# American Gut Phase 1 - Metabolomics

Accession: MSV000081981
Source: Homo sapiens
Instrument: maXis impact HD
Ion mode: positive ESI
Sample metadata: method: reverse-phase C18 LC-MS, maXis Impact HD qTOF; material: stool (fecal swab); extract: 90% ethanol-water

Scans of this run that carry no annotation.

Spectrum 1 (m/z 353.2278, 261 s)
79.0531;2, 122.0939;2
208.0987;2, 233.1164;2
233.1792;2, 274.9209;2
332.2261;2, 351.1741;2
351.2445;2, 353.2274;100

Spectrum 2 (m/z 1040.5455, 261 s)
121.1010;15, 155.0668;15
167.0832;14, 213.1215;13
249.1263;15, 279.1254;13
601.3380;14, 710.3743;14
810.3716;14, 1040.5503;100

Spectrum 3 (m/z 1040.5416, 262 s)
145.1000;19, 242.1969;15
297.1340;35, 318.1197;19
339.1403;13, 377.2461;21
638.3633;13, 655.3634;16
674.3806;13, 1040.5475;100

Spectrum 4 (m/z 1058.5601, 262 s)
117.0668;22, 170.1057;15
213.0881;15, 230.1050;16
296.1370;14, 297.1302;23
673.3685;26, 692.3773;22
1041.5681;16, 1058.5597;100

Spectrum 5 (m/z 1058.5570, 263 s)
133.1021;12, 185.1340;9
260.1120;14, 297.1298;14
303.1267;9, 315.1479;12
673.3820;9, 727.4037;18
1040.5432;14, 1058.5579;100

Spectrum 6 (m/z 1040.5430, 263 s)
123.1155;23, 151.0732;23
215.1023;18, 285.1206;15
297.1327;27, 315.1294;14
321.1443;15, 691.3797;19
1038.5833;18, 1040.5499;100

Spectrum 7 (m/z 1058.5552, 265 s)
197.0884;9, 297.1329;27
321.1264;11, 339.1387;9
673.3728;10, 691.3750;11
727.4071;13, 1040.5356;11
1041.5569;12, 1058.5576;100

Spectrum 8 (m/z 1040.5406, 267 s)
117.0687;19, 159.1115;13
167.0720;13, 261.1120;13
269.1402;24, 279.1221;24
297.1342;25, 303.1322;16
315.1382;14, 1040.5438;100

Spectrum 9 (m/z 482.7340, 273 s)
117.0890;29, 146.0787;100
159.1186;14, 164.0896;79
207.0344;15, 285.0597;29
303.0745;26, 345.0853;15
361.1864;40, 361.6810;35

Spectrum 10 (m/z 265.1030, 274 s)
130.1190;9, 133.0819;7
171.0273;5, 203.1077;8
224.1575;8, 232.1068;9
246.1319;5, 247.1637;9
254.2343;6, 265.1030;100

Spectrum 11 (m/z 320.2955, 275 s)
91.0517;21, 146.0794;16
151.0486;8, 197.0459;10
223.0795;9, 228.2284;27
266.1130;9, 290.1047;10
318.2813;10, 320.2985;100

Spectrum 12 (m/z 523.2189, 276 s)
99.0786;12, 153.1114;13
167.0834;11, 173.1384;11
175.1083;10, 233.1200;10
237.0905;10, 283.0787;11
315.1624;10, 523.2117;100
